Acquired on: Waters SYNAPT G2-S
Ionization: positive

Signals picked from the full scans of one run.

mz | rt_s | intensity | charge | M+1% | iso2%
317.135 | 768 | 4.4e2 | - | - | -
333.335 | 768 | 3.4e2 | - | - | -
261.073 | 768 | 3.4e2 | - | - | -
120.081 | 768 | 3.3e2 | - | - | -
257.099 | 768 | 3.1e2 | - | - | -
395.239 | 768 | 3.0e2 | - | - | -
255.059 | 768 | 2.9e2 | - | - | -
154.098 | 768 | 2.5e2 | - | - | -
174.128 | 772 | 1.3e3 | - | - | -
243.120 | 772 | 1.1e3 | - | - | -
139.123 | 772 | 5.4e2 | - | - | -
612.182 | 772 | 5.1e2 | - | - | -
285.130 | 772 | 4.9e2 | - | - | -
352.102 | 772 | 4.4e2 | - | - | -
376.219 | 772 | 4.4e2 | - | - | -
194.129 | 772 | 3.3e2 | - | - | -
761.590 | 772 | 3.2e2 | - | - | -
577.245 | 772 | 3.0e2 | - | - | -
126.065 | 772 | 2.3e2 | - | - | -
758.220 | 776 | 1.7e3 | 1 | 70 | 44
779.147 | 776 | 1.4e3 | 1 | 50 | 66
138.103 | 776 | 1.3e3 | - | - | -
162.103 | 776 | 8.6e2 | - | - | -
719.522 | 776 | 7.3e2 | - | - | -
165.102 | 776 | 4.1e2 | - | - | -
249.143 | 776 | 3.0e2 | - | - | -
171.063 | 776 | 2.3e2 | - | - | -
123.092 | 780 | 1.7e3 | - | - | -
261.131 | 780 | 1.2e3 | - | - | -
354.284 | 780 | 1.1e3 | - | - | -
289.152 | 780 | 5.7e2 | - | - | -
402.356 | 780 | 5.0e2 | - | - | -
201.111 | 780 | 4.0e2 | - | - | -
329.192 | 780 | 4.0e2 | - | - | -
135.092 | 780 | 3.9e2 | - | - | -
179.118 | 780 | 3.5e2 | - | - | -
259.078 | 780 | 3.0e2 | - | - | -
467.204 | 785 | 1.8e3 | - | - | -
483.178 | 785 | 1.3e3 | - | - | -
301.162 | 785 | 1.1e3 | - | - | -
247.166 | 785 | 8.0e2 | - | - | -
705.126 | 785 | 3.8e2 | - | - | -
151.097 | 785 | 3.4e2 | - | - | -
165.049 | 785 | 3.2e2 | - | - | -
449.195 | 785 | 3.1e2 | - | - | -
165.114 | 788 | 1.5e3 | - | - | -
148.087 | 788 | 1.1e3 | - | - | -
149.083 | 788 | 7.8e2 | - | - | -
250.868 | 788 | 6.6e2 | - | - | -
289.125 | 788 | 6.4e2 | - | - | -
415.152 | 788 | 5.5e2 | - | - | -
453.849 | 788 | 5.4e2 | - | - | -
733.560 | 788 | 4.6e2 | - | - | -
280.096 | 788 | 3.7e2 | - | - | -
270.977 | 788 | 3.7e2 | - | - | -
269.135 | 788 | 3.0e2 | - | - | -
673.784 | 788 | 2.9e2 | - | - | -
775.617 | 788 | 2.4e2 | - | - | -
248.871 | 793 | 1.7e3 | - | - | -
216.923 | 793 | 1.6e3 | - | - | -
436.857 | 793 | 1.6e3 | - | - | -
259.916 | 793 | 1.2e3 | - | - | -
123.941 | 793 | 9.9e2 | - | - | -
384.845 | 793 | 9.6e2 | - | - | -
112.896 | 793 | 9.6e2 | - | - | -
452.832 | 793 | 9.5e2 | - | - | -
708.805 | 793 | 9.3e2 | - | - | -
234.894 | 793 | 7.7e2 | - | - | -
290.074 | 793 | 7.5e2 | - | - | -
139.915 | 793 | 7.5e2 | - | - | -
178.123 | 793 | 7.0e2 | - | - | -
740.749 | 793 | 6.7e2 | - | - | -
264.844 | 793 | 5.6e2 | - | - | -
249.049 | 793 | 5.1e2 | - | - | -
107.061 | 793 | 4.8e2 | - | - | -
642.817 | 793 | 4.4e2 | - | - | -
726.776 | 793 | 4.3e2 | - | - | -
266.842 | 793 | 4.1e2 | - | - | -
329.229 | 793 | 4.1e2 | - | - | -
386.841 | 793 | 4.0e2 | - | - | -
303.105 | 793 | 3.7e2 | - | - | -
698.771 | 793 | 3.6e2 | - | - | -
179.127 | 793 | 2.8e2 | - | - | -
144.983 | 796 | 2.0e3 | - | - | -
105.954 | 796 | 1.6e3 | - | - | -
682.796 | 796 | 1.5e3 | - | - | -
420.885 | 796 | 1.4e3 | - | - | -
274.873 | 796 | 1.3e3 | - | - | -
352.897 | 796 | 1.3e3 | - | - | -
368.871 | 796 | 1.2e3 | - | - | -
478.835 | 796 | 1.2e3 | - | - | -
724.778 | 796 | 1.1e3 | - | - | -
190.912 | 796 | 1.0e3 | - | - | -
787.585 | 796 | 1.0e3 | - | - | -
792.767 | 796 | 9.8e2 | - | - | -
463.876 | 796 | 9.3e2 | - | - | -
260.898 | 796 | 8.2e2 | - | - | -
546.822 | 796 | 7.9e2 | - | - | -
380.899 | 796 | 7.6e2 | - | - | -
479.850 | 796 | 7.4e2 | - | - | -
